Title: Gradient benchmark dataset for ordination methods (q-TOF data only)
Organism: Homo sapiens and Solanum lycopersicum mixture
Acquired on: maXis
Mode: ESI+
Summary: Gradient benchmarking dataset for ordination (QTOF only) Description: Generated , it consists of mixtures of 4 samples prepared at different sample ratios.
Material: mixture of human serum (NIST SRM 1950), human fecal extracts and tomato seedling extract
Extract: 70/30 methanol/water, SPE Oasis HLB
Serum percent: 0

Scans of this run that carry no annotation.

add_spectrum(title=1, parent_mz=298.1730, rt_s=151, mzs=np.array([122.0961, 124.0744, 126.0898, 134.0944, 136.0738, 152.0680, 166.0862, 178.0845, 180.1016, 198.1145, 211.1238, 212.1290, 213.1376, 225.1388, 226.1451, 269.1248, 270.1353, 271.1458, 272.1540, 273.1548, 285.1602, 286.1628]), intensities=np.array([11, 24, 46, 12, 11, 25, 75, 34, 33, 20, 41, 46, 44, 38, 18, 13, 16, 27, 34, 11, 100, 24]))

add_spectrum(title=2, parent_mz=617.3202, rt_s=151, mzs=np.array([148.0728, 190.0828, 202.0830, 203.0857, 281.1628, 315.1682, 323.1750, 325.1514, 327.1679, 328.1744, 345.1793, 367.1640, 401.1362, 448.2580, 470.2651, 492.2462, 493.2477, 494.2474, 508.2125, 540.0071, 595.3464, 617.3289]), intensities=np.array([19, 39, 80, 7, 19, 52, 11, 8, 39, 6, 11, 31, 11, 13, 11, 100, 28, 7, 7, 8, 10, 99]))

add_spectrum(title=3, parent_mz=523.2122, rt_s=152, mzs=np.array([107.0475, 108.0500, 188.0717, 205.0966, 234.0891, 236.1066, 237.1093, 252.1007, 271.1448, 272.1508, 294.1123, 295.1162, 296.1216, 306.1082, 311.1360, 340.1406, 396.2252, 400.1533, 401.1557]), intensities=np.array([30, 3, 12, 2, 3, 35, 5, 8, 5, 10, 100, 21, 2, 2, 5, 2, 3, 28, 10]))

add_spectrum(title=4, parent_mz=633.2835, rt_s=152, mzs=np.array([149.0975, 255.2094, 273.2193, 345.1796, 383.1295, 399.0717, 399.1023, 401.0730, 401.1414, 402.1397, 435.2721, 464.2240, 470.2634, 471.2685, 508.1596, 508.2142, 509.2107, 510.2161, 526.2058, 576.3893, 595.3413, 622.0301]), intensities=np.array([8, 11, 8, 11, 38, 9, 9, 16, 98, 18, 15, 10, 21, 9, 10, 100, 34, 12, 11, 30, 30, 15]))

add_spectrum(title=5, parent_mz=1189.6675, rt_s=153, mzs=np.array([179.0391, 470.2643, 471.2712, 593.3358, 594.3352, 595.3488, 596.3519, 597.3547, 617.3246, 634.2880, 639.3221]), intensities=np.array([2, 8, 6, 8, 5, 100, 33, 12, 3, 3, 2]))

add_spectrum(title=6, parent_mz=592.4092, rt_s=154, mzs=np.array([126.0904, 166.0856, 180.1012, 299.1386, 300.1831, 303.1721, 343.1644, 344.1728, 345.1805, 346.1830, 466.2337, 468.2459, 470.2647, 471.2681]), intensities=np.array([2, 6, 3, 4, 5, 2, 4, 10, 70, 5, 6, 2, 100, 9]))

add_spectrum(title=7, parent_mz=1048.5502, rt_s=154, mzs=np.array([145.0490, 181.0444, 255.2104, 430.3611, 431.3711, 490.1314, 595.3595, 622.0170]), intensities=np.array([95, 84, 88, 94, 88, 80, 98, 100]))

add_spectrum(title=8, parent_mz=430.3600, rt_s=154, mzs=np.array([81.0359, 84.0774, 110.0618, 128.0696, 129.0710, 130.0843, 135.1138, 140.1043, 147.1164, 156.1026, 157.0996, 158.1171, 159.1144, 161.1304, 165.0545, 165.0928, 187.1496, 227.1770, 255.2125, 273.2237, 412.3211, 413.3336]), intensities=np.array([6, 6, 6, 100, 8, 6, 6, 17, 16, 12, 5, 5, 6, 34, 6, 7, 5, 5, 22, 38, 19, 7]))

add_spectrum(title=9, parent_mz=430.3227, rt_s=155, mzs=np.array([100.0731, 111.0441, 114.0938, 121.0987, 128.0695, 129.0727, 133.0990, 140.1046, 147.1200, 149.1321, 156.1020, 157.1016, 159.1151, 161.1315, 182.1169, 199.1499, 255.2072, 273.2227, 274.2247, 372.2841, 412.3225, 413.3294]), intensities=np.array([6, 4, 3, 3, 100, 13, 4, 17, 3, 4, 9, 5, 5, 37, 3, 4, 20, 26, 5, 4, 14, 4]))

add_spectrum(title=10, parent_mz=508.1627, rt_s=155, mzs=np.array([137.0599, 209.0716, 213.0666, 223.0941, 227.0835, 237.0623, 251.0797, 255.0772, 263.0802, 265.0568, 277.0856, 281.0923, 291.0812, 299.1014, 305.0806, 309.0871, 310.0940, 327.0967, 328.0989, 400.2892, 462.1715, 490.1651]), intensities=np.array([9, 8, 6, 6, 11, 9, 9, 10, 7, 6, 6, 31, 15, 37, 6, 100, 13, 29, 9, 5, 5, 17]))

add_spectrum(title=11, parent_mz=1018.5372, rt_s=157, mzs=np.array([129.1073, 136.0835, 141.0542, 141.0945, 156.0758, 157.0904, 211.1449, 243.0856, 256.2145, 273.2208, 416.3502, 622.0259]), intensities=np.array([59, 70, 100, 65, 68, 75, 60, 65, 74, 96, 86, 82]))

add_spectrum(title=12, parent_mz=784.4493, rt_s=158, mzs=np.array([127.0352, 127.1131, 162.0817, 162.1358, 175.0373, 180.1050, 207.0645, 219.0717, 255.2108, 272.0996, 307.0925, 325.1081, 326.1083, 351.0849, 359.1348, 369.1181, 462.1950, 625.2581, 641.3217, 766.4583, 767.4611, 782.3937]), intensities=np.array([5, 6, 6, 5, 6, 6, 100, 5, 20, 6, 9, 24, 10, 19, 5, 25, 20, 7, 8, 6, 6, 6]))

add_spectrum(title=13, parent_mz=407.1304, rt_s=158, mzs=np.array([258.0308, 259.0348, 260.0275, 286.0264, 287.0291, 288.0239, 318.0533, 319.0564, 320.0510, 364.0920]), intensities=np.array([19, 3, 5, 100, 15, 22, 14, 3, 5, 3]))

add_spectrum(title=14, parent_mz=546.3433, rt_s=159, mzs=np.array([110.0703, 156.0761, 157.0798, 229.1567, 293.2271, 295.2032, 319.2428, 320.2447, 337.2522, 338.2539, 355.2641, 446.3127, 464.3290, 474.3115, 492.3208, 493.3243, 494.3239, 510.3326, 511.3361, 512.3417, 528.3423, 529.3457]), intensities=np.array([31, 100, 8, 2, 2, 4, 6, 4, 17, 3, 2, 6, 3, 3, 38, 18, 4, 42, 15, 3, 28, 10]))

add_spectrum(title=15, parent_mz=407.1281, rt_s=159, mzs=np.array([230.0365, 258.0312, 259.0341, 260.0294, 286.0262, 287.0296, 288.0232, 289.0306, 318.0538, 319.0607, 320.0502, 346.0841, 364.1005]), intensities=np.array([2, 22, 3, 6, 100, 14, 27, 3, 17, 3, 6, 3, 3]))

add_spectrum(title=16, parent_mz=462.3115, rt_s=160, mzs=np.array([137.0594, 141.0242, 157.1000, 161.1330, 163.1150, 185.1316, 187.1446, 195.1109, 202.0909, 238.1656, 239.1869, 255.1740, 273.1835, 283.1763, 293.1784, 301.1812, 302.1788, 396.2869, 428.3094, 444.3193, 445.3124, 446.3232]), intensities=np.array([28, 20, 18, 22, 19, 18, 25, 21, 22, 22, 21, 46, 71, 38, 24, 100, 20, 20, 20, 82, 24, 30]))

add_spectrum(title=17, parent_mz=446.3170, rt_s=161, mzs=np.array([100.0732, 128.0700, 140.1048, 156.0999, 159.1157, 161.0965, 161.1317, 213.1648, 255.2117, 271.2057, 273.2200, 274.2274, 287.2000, 325.1565, 381.2795, 383.2869, 410.3052, 428.3160, 429.3181, 430.3307, 431.3343]), intensities=np.array([5, 14, 2, 4, 2, 2, 13, 2, 8, 11, 15, 3, 2, 5, 3, 3, 3, 100, 29, 98, 21]))

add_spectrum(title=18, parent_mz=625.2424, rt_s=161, mzs=np.array([201.0531, 323.0910, 393.9704, 413.9772, 415.9715, 455.9876, 460.1752, 475.9948, 477.9893, 540.0064, 541.0082, 558.0174, 622.0294, 623.0319]), intensities=np.array([4, 3, 3, 2, 2, 3, 3, 3, 6, 15, 4, 5, 100, 32]))

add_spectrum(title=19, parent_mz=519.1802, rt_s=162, mzs=np.array([107.0486, 114.0635, 137.0611, 147.1213, 188.0734, 209.0699, 225.0967, 252.1050, 276.9977, 319.1475, 319.2018, 343.0977, 355.1544, 367.1398, 368.1664, 400.1592, 413.1485, 414.1538, 416.3544, 473.1883, 474.1864, 475.1906]), intensities=np.array([35, 9, 9, 11, 10, 9, 10, 11, 11, 9, 10, 10, 11, 44, 10, 13, 25, 12, 21, 100, 35, 16]))

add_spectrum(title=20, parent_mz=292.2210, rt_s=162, mzs=np.array([107.0756, 108.0778, 120.0809, 148.1098, 149.0143, 150.0862, 163.1351, 176.1414, 190.1615, 246.2236, 247.2299, 274.1758, 274.2159, 275.2159]), intensities=np.array([6, 15, 5, 6, 4, 8, 21, 9, 8, 19, 4, 4, 100, 21]))

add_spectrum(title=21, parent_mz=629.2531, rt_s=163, mzs=np.array([107.0450, 177.0550, 201.0546, 205.1009, 223.1438, 236.1104, 294.1107, 295.1178, 311.1396, 323.1400, 342.1487, 343.1442, 344.1697, 355.1716, 400.1566, 401.1527, 417.1810, 418.1818, 503.2593, 506.1929, 507.1977, 627.2211]), intensities=np.array([19, 12, 8, 11, 7, 15, 100, 23, 19, 8, 32, 8, 7, 8, 82, 28, 30, 8, 8, 44, 26, 8]))

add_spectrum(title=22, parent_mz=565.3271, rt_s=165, mzs=np.array([133.0618, 153.0508, 165.0905, 181.0489, 245.0508, 255.1467, 287.1779, 299.1703, 300.1831, 315.1681, 316.1693, 412.2581, 422.2430, 423.2512, 424.2523, 425.2663, 440.2517, 441.2652, 442.2642, 547.3362, 563.3593, 565.3305]), intensities=np.array([20, 9, 6, 10, 9, 21, 17, 8, 19, 100, 25, 21, 72, 26, 13, 6, 22, 17, 6, 19, 10, 12]))

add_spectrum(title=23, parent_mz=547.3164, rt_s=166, mzs=np.array([126.0917, 225.1378, 239.1555, 255.1489, 271.1430, 272.1515, 273.1535, 297.1590, 298.1674, 299.1717, 300.1753, 420.2264, 422.2427, 423.2480, 424.2492, 545.3148]), intensities=np.array([3, 5, 2, 3, 8, 29, 5, 33, 100, 22, 3, 2, 49, 18, 4, 2]))

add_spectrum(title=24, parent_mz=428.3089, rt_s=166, mzs=np.array([100.0733, 117.0292, 128.0646, 131.0865, 133.0977, 135.1176, 140.1048, 156.0981, 161.1306, 163.1102, 165.0898, 168.1051, 177.0539, 178.0561, 202.1077, 255.2088, 267.1150, 271.1869, 273.2235, 293.1432, 401.3098, 412.3174]), intensities=np.array([35, 23, 30, 14, 17, 23, 16, 24, 65, 19, 22, 19, 64, 20, 18, 41, 15, 17, 100, 15, 32, 25]))

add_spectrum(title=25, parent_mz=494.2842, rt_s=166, mzs=np.array([126.0949, 136.0500, 137.0582, 217.1352, 255.2131, 256.2118, 259.1812, 264.0779, 267.1244, 273.2256, 274.2239, 276.0966, 368.3295, 379.1641, 396.3243, 397.3362, 398.3434, 412.3234, 414.2460, 414.3349, 415.3372, 416.3418]), intensities=np.array([4, 4, 5, 3, 6, 5, 3, 3, 4, 6, 3, 3, 11, 5, 22, 9, 7, 3, 5, 100, 36, 6]))

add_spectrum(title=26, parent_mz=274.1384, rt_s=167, mzs=np.array([105.0708, 112.0725, 115.0524, 119.0466, 123.0428, 133.0443, 133.0644, 136.0790, 143.0471, 147.0434, 151.0996, 152.1026, 153.1125, 161.0587, 162.0552, 165.0519, 171.0409, 175.0276, 189.0549, 190.0586, 224.1295, 240.1562]), intensities=np.array([4, 4, 24, 7, 11, 4, 11, 4, 27, 18, 9, 4, 4, 20, 4, 4, 19, 4, 100, 9, 4, 4]))

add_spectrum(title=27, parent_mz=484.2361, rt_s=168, mzs=np.array([126.0904, 138.0587, 152.0697, 164.0671, 168.0590, 170.0591, 180.0977, 199.1279, 202.1127, 244.0953, 250.0226, 271.1459, 281.1330, 299.1381, 329.1245, 330.1586, 331.1629, 359.1605, 360.1645, 383.3501, 401.3648, 427.0979]), intensities=np.array([7, 4, 11, 6, 4, 6, 13, 4, 4, 5, 8, 11, 6, 6, 5, 8, 43, 100, 26, 5, 4, 4]))

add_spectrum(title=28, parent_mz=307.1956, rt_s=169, mzs=np.array([107.0720, 108.0804, 109.0878, 110.0948, 119.0841, 122.0950, 123.0987, 126.0883, 136.1084, 164.1057, 165.0936, 180.0999, 182.1169, 183.1199, 247.1791, 248.1827]), intensities=np.array([3, 3, 5, 4, 3, 85, 6, 4, 6, 16, 7, 5, 100, 12, 16, 4]))

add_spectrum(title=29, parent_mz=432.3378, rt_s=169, mzs=np.array([107.0504, 112.0723, 121.0996, 135.1158, 140.1043, 147.1161, 149.0954, 149.1334, 159.1156, 161.1316, 162.1346, 163.1098, 189.1611, 255.2107, 273.2209, 274.2229, 412.3205, 413.3282, 414.3359, 415.3387, 416.3440, 430.3281]), intensities=np.array([3, 4, 4, 4, 4, 3, 4, 4, 4, 32, 3, 3, 3, 28, 80, 8, 10, 6, 100, 20, 3, 7]))

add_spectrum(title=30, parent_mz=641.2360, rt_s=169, mzs=np.array([121.0624, 137.0576, 145.0649, 162.0513, 177.0527, 201.0545, 265.0869, 270.1117, 293.0809, 294.0899, 297.1122, 307.0949, 308.0736, 308.1018, 323.0924, 325.1070, 326.1111, 351.0849, 352.0929, 380.1152, 462.1905, 602.0317]), intensities=np.array([7, 6, 5, 5, 8, 12, 14, 5, 22, 6, 6, 33, 7, 5, 7, 100, 20, 52, 16, 7, 11, 6]))

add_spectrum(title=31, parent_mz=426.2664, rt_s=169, mzs=np.array([122.0950, 126.0905, 150.0900, 178.0859, 180.1011, 227.1527, 241.1735, 242.1765, 272.1512, 286.1707, 300.1850, 301.1909, 302.1912, 303.1743]), intensities=np.array([5, 3, 2, 3, 8, 2, 2, 3, 5, 2, 8, 100, 15, 4]))

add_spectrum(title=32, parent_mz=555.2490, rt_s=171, mzs=np.array([85.8957, 121.0497, 136.0759, 179.0674, 181.0829, 186.0883, 201.0576, 201.1245, 211.0973, 213.1382, 241.0914, 351.1106, 357.1476, 398.1358, 437.2372, 446.1549, 482.2354, 495.2382, 496.2507, 511.2531, 527.2695, 553.2424]), intensities=np.array([40, 40, 44, 49, 45, 42, 46, 56, 50, 53, 56, 44, 41, 55, 44, 57, 57, 61, 56, 66, 54, 100]))

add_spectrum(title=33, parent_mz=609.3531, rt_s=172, mzs=np.array([153.0947, 161.1272, 166.0843, 180.1027, 181.1022, 193.1292, 289.1400, 303.1645, 319.1628, 343.1780, 345.1754, 357.1837, 358.1908, 359.1947, 360.1986, 367.1296, 482.1370, 484.2055, 484.2823, 485.2844, 486.2797, 607.3705]), intensities=np.array([3, 3, 6, 21, 3, 3, 4, 3, 3, 3, 3, 3, 5, 66, 14, 3, 6, 3, 100, 35, 8, 3]))

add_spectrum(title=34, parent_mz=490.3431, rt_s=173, mzs=np.array([107.0860, 135.0789, 147.0793, 147.1164, 149.0952, 159.1165, 161.0963, 161.1321, 162.1339, 173.1321, 255.2102, 256.2145, 273.2206, 274.2246, 383.2933, 384.2977, 395.2952, 412.3211, 413.3230, 443.3149, 444.3179, 472.3415]), intensities=np.array([3, 30, 11, 6, 13, 4, 3, 32, 3, 3, 36, 4, 100, 20, 10, 3, 7, 34, 10, 15, 4, 5]))

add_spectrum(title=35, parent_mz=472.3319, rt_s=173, mzs=np.array([95.0851, 135.0791, 147.0794, 147.1152, 149.0950, 159.1113, 161.0963, 161.1322, 162.1361, 163.1099, 164.1052, 173.1316, 255.2102, 256.2137, 273.2212, 274.2237, 365.2827, 383.2962, 395.2939, 412.3221, 413.3212, 443.3169]), intensities=np.array([6, 48, 19, 5, 16, 9, 6, 52, 5, 6, 11, 9, 53, 8, 100, 29, 5, 14, 6, 23, 8, 7]))

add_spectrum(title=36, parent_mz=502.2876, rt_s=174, mzs=np.array([136.0754, 145.0626, 168.0679, 177.0516, 181.0524, 181.0874, 185.1359, 189.0544, 211.0920, 239.1156, 297.1408, 311.1682, 345.1385, 348.1751, 358.1887, 377.1479, 382.3450, 383.3513, 384.3551, 419.0728, 465.2944, 502.2950]), intensities=np.array([5, 4, 4, 5, 3, 4, 4, 4, 4, 6, 4, 4, 12, 4, 4, 8, 100, 18, 6, 4, 4, 36]))

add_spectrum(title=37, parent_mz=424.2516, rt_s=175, mzs=np.array([100.0790, 123.0492, 151.9751, 163.0352, 166.0879, 181.0834, 221.0647, 225.1358, 240.1612, 241.1674, 285.1618, 286.0730, 286.1622, 289.0575, 299.1776, 300.1376, 300.1841, 301.1638, 301.1922, 302.1899, 363.1776, 424.2486]), intensities=np.array([6, 6, 6, 6, 6, 5, 6, 6, 5, 13, 18, 5, 9, 5, 16, 8, 100, 8, 28, 7, 5, 12]))

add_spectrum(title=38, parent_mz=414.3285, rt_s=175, mzs=np.array([83.0109, 93.0707, 95.0851, 98.0963, 107.0474, 109.1032, 112.0752, 114.0876, 119.0846, 120.0768, 126.1274, 147.1163, 161.1303, 175.0989, 213.1645, 223.1409, 231.1439, 239.1001, 255.2074, 273.2243, 396.3307, 398.3424]), intensities=np.array([15, 19, 21, 62, 38, 18, 23, 19, 25, 25, 15, 24, 100, 15, 16, 20, 21, 20, 51, 32, 19, 56]))

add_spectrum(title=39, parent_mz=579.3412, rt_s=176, mzs=np.array([255.2063, 297.1332, 297.1592, 298.1659, 299.1734, 300.1803, 301.1540, 304.1165, 316.1116, 329.1927, 350.2127, 394.2095, 422.2418, 423.2500, 424.2524, 429.2014, 436.1752, 437.1768, 454.1818, 547.3257, 548.3354, 561.2587]), intensities=np.array([11, 5, 8, 9, 13, 20, 7, 5, 8, 7, 5, 10, 60, 100, 28, 5, 50, 11, 8, 14, 11, 8]))

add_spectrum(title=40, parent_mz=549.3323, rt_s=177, mzs=np.array([126.0911, 136.1111, 166.0855, 180.1003, 257.1642, 299.1747, 300.1802, 301.1909, 302.1931, 303.1685, 303.1946, 424.2584, 425.2612, 426.2735, 427.2770, 428.2814]), intensities=np.array([3, 2, 5, 3, 2, 30, 16, 100, 21, 3, 2, 95, 28, 80, 22, 3]))

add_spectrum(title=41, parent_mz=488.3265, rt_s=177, mzs=np.array([121.0611, 135.0776, 147.1165, 161.0959, 161.1298, 165.0900, 213.1683, 215.1801, 255.2107, 271.2065, 272.2094, 273.2216, 381.2775, 383.2929, 410.3064, 412.3198, 413.3227, 428.3159, 430.3303, 431.3352, 472.3409, 473.3442]), intensities=np.array([8, 7, 11, 7, 33, 11, 6, 9, 27, 19, 9, 55, 11, 34, 7, 42, 15, 26, 100, 25, 29, 10]))

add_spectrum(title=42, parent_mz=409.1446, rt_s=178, mzs=np.array([165.0094, 170.0589, 176.0330, 178.0404, 202.0855, 206.0363, 208.0365, 208.0597, 220.0518, 222.0490, 232.0522, 238.0625, 240.0597, 248.0480, 260.0466, 288.0423, 294.0888, 303.0893, 334.0832, 335.0870, 336.0806, 377.1263]), intensities=np.array([30, 40, 12, 15, 11, 100, 28, 97, 79, 20, 14, 64, 19, 27, 26, 15, 32, 12, 57, 11, 15, 27]))

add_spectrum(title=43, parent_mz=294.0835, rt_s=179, mzs=np.array([116.0604, 144.0834, 146.0582, 149.0142, 150.0166, 151.0098, 156.0800, 157.0909, 162.0553, 167.0248, 167.0706, 177.0077, 184.0728, 185.0803, 190.0388, 192.0169, 192.0575, 213.0765, 220.0515, 221.0555, 222.0508, 248.0403]), intensities=np.array([9, 5, 8, 98, 7, 24, 7, 7, 5, 5, 5, 15, 14, 28, 8, 6, 9, 10, 100, 8, 28, 10]))

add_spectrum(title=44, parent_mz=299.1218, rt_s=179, mzs=np.array([91.0523, 103.0552, 105.0700, 107.0479, 108.0533, 121.0664, 133.0639, 141.0674, 145.0622, 152.0143, 155.0538, 169.0590, 173.0596, 183.0788, 195.0974, 202.0761, 202.1014, 220.0860, 225.1089, 227.0855, 245.0979, 263.1056]), intensities=np.array([5, 6, 11, 100, 11, 6, 69, 4, 36, 4, 4, 5, 4, 5, 4, 6, 8, 10, 5, 5, 6, 9]))

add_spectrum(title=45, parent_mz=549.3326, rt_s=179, mzs=np.array([299.1746, 300.1820, 301.1855, 302.1892, 424.2585, 425.2655, 426.2698]), intensities=np.array([48, 100, 19, 2, 11, 17, 5]))

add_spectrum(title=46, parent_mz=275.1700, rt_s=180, mzs=np.array([110.0587, 111.0616, 124.0715, 126.0896, 136.0742, 136.1118, 164.0691, 197.1085, 198.1131, 211.1237, 212.1303, 224.1321, 225.1382, 226.1464, 227.1517, 228.1581, 239.1523, 240.1624, 241.1692, 242.1726, 271.1482, 272.1525]), intensities=np.array([17, 8, 13, 14, 29, 9, 29, 40, 37, 31, 23, 12, 84, 85, 50, 10, 40, 38, 100, 20, 14, 14]))

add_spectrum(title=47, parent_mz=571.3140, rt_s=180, mzs=np.array([148.0738, 278.1677, 299.1395, 299.1759, 300.1817, 301.1778, 321.1573, 322.1645, 323.1689, 324.1736, 402.2542, 424.2533, 425.2674, 446.2419, 447.2465, 448.2539, 449.2591, 466.2350, 467.2418, 527.3148, 549.3400, 550.3495]), intensities=np.array([29, 10, 28, 39, 100, 14, 71, 83, 67, 13, 19, 11, 27, 63, 41, 49, 23, 70, 14, 9, 24, 12]))

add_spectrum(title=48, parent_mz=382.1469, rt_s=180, mzs=np.array([133.0851, 133.1001, 142.9760, 148.1201, 155.0555, 165.0260, 182.0497, 183.0520, 184.0444, 194.0492, 202.0868, 215.0629, 216.0680, 225.0708, 242.0466, 247.9952, 250.1124, 251.1151, 251.1907, 252.1132, 309.9470, 367.3216]), intensities=np.array([2, 3, 2, 2, 2, 4, 100, 3, 2, 19, 2, 2, 3, 3, 2, 2, 48, 2, 2, 2, 2, 3]))

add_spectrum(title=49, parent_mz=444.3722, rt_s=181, mzs=np.array([123.0413, 135.0726, 159.1161, 161.0553, 161.1317, 165.0460, 166.0587, 168.1007, 181.0827, 199.1476, 200.1063, 207.0993, 235.1401, 238.0805, 255.2073, 271.2034, 301.1516, 302.1609, 330.0949, 359.2432, 428.3167, 442.3809]), intensities=np.array([45, 41, 50, 42, 100, 41, 48, 50, 68, 47, 43, 49, 41, 43, 85, 84, 85, 45, 43, 42, 93, 69]))

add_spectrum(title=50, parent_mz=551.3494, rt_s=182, mzs=np.array([126.0906, 166.0851, 180.1004, 299.1747, 300.1824, 301.1899, 302.1934, 424.2584, 425.2667, 426.2743, 427.2779, 428.2809, 549.3431]), intensities=np.array([3, 2, 2, 12, 29, 64, 13, 2, 4, 100, 28, 4, 4]))

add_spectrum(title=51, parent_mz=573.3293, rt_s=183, mzs=np.array([112.0768, 129.1033, 148.0742, 180.0996, 197.0786, 202.0813, 210.1070, 281.1717, 311.1457, 322.1657, 323.1735, 324.1840, 327.1082, 329.1559, 404.2703, 405.2310, 426.2592, 448.2576, 449.2622, 450.2650, 529.3490, 571.3436]), intensities=np.array([7, 7, 25, 6, 12, 9, 7, 8, 7, 7, 72, 13, 7, 6, 15, 7, 8, 100, 23, 7, 6, 8]))

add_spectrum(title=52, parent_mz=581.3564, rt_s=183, mzs=np.array([137.0446, 180.1011, 257.1592, 258.1693, 299.1753, 300.1809, 301.1882, 329.1990, 394.2134, 422.2427, 423.2493, 424.2603, 425.2609, 426.2678, 547.3274, 548.3239, 549.3416, 550.3508, 551.3486, 578.4196, 579.3484, 579.4014]), intensities=np.array([4, 11, 10, 4, 23, 64, 14, 6, 7, 46, 38, 100, 32, 11, 17, 5, 56, 16, 5, 5, 5, 7]))

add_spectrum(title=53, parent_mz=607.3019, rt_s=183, mzs=np.array([168.1036, 180.1012, 299.1390, 301.1537, 315.0495, 316.0547, 323.1720, 346.1916, 348.2027, 392.1959, 405.2076, 406.2141, 421.2338, 448.2536, 464.2180, 465.2230, 466.2297, 480.1266, 481.1341, 573.3394, 589.2983, 590.3090]), intensities=np.array([20, 19, 20, 24, 100, 29, 9, 12, 19, 16, 7, 16, 13, 19, 81, 67, 24, 15, 7, 16, 27, 10]))

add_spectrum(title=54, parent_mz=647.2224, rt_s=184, mzs=np.array([97.0273, 121.0676, 123.0447, 180.1030, 231.0854, 294.1936, 297.0868, 301.1644, 326.1194, 363.0907, 446.1914, 468.1380, 473.2255, 615.2728, 622.0021, 645.2155]), intensities=np.array([34, 37, 58, 100, 48, 45, 69, 43, 41, 32, 33, 36, 33, 35, 32, 37]))

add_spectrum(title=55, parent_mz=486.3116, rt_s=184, mzs=np.array([121.0635, 145.0978, 147.0791, 147.1154, 156.1006, 159.1167, 161.0960, 161.1316, 164.1055, 165.0904, 178.1235, 179.1071, 182.1168, 255.2102, 273.2209, 383.2939, 394.3081, 401.3044, 412.3198, 430.3312, 431.3332, 472.3404]), intensities=np.array([5, 3, 3, 4, 4, 3, 7, 22, 3, 6, 7, 3, 2, 26, 63, 35, 3, 4, 38, 100, 3, 16]))

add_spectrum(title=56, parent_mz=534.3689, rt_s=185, mzs=np.array([121.0621, 147.0771, 147.1148, 161.0968, 161.1298, 165.0891, 178.1246, 255.2100, 281.2253, 299.2370, 300.2408, 317.2480, 318.2503, 427.3199, 428.3229, 456.3475, 457.3474, 474.3571, 475.3615, 476.3670, 516.3671, 517.3689]), intensities=np.array([8, 4, 9, 6, 7, 10, 9, 8, 18, 33, 8, 25, 7, 32, 9, 33, 12, 100, 37, 7, 18, 5]))

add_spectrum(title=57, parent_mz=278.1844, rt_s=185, mzs=np.array([91.0526, 105.0682, 115.0523, 117.0681, 129.0681, 141.0690, 155.0841, 178.0763, 179.0839, 180.0887, 191.0848, 192.0898, 193.0995, 203.0852, 204.0917, 205.0994, 206.1042, 217.1011, 218.1086, 219.1129, 233.1319, 234.1346]), intensities=np.array([16, 40, 12, 44, 17, 6, 27, 34, 41, 6, 100, 29, 15, 34, 30, 55, 9, 12, 70, 13, 64, 12]))

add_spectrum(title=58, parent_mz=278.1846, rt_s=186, mzs=np.array([91.0526, 105.0682, 115.0524, 117.0682, 129.0684, 141.0686, 155.0839, 178.0774, 179.0841, 180.0874, 191.0848, 192.0898, 193.0992, 203.0848, 204.0919, 205.1003, 206.1042, 217.1015, 218.1087, 219.1115, 233.1319, 234.1361]), intensities=np.array([26, 38, 12, 49, 16, 8, 30, 33, 32, 7, 100, 27, 14, 39, 37, 54, 9, 13, 70, 13, 51, 12]))

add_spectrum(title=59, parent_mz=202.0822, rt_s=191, mzs=np.array([91.0537, 103.0537, 115.0528, 116.0582, 117.0688, 118.0730, 126.0463, 127.0520, 128.0547, 131.0445, 145.0634, 146.0658, 155.0590, 156.0642]), intensities=np.array([4, 28, 17, 9, 55, 4, 5, 19, 8, 3, 100, 14, 100, 10]))

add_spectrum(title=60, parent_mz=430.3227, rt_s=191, mzs=np.array([84.0776, 112.0738, 124.1080, 136.0753, 149.1310, 161.1309, 255.2126, 271.2041, 272.2123, 273.2206, 412.3202, 413.3237, 414.3357, 415.3399]), intensities=np.array([2, 22, 4, 2, 2, 7, 7, 14, 4, 3, 100, 26, 34, 7]))
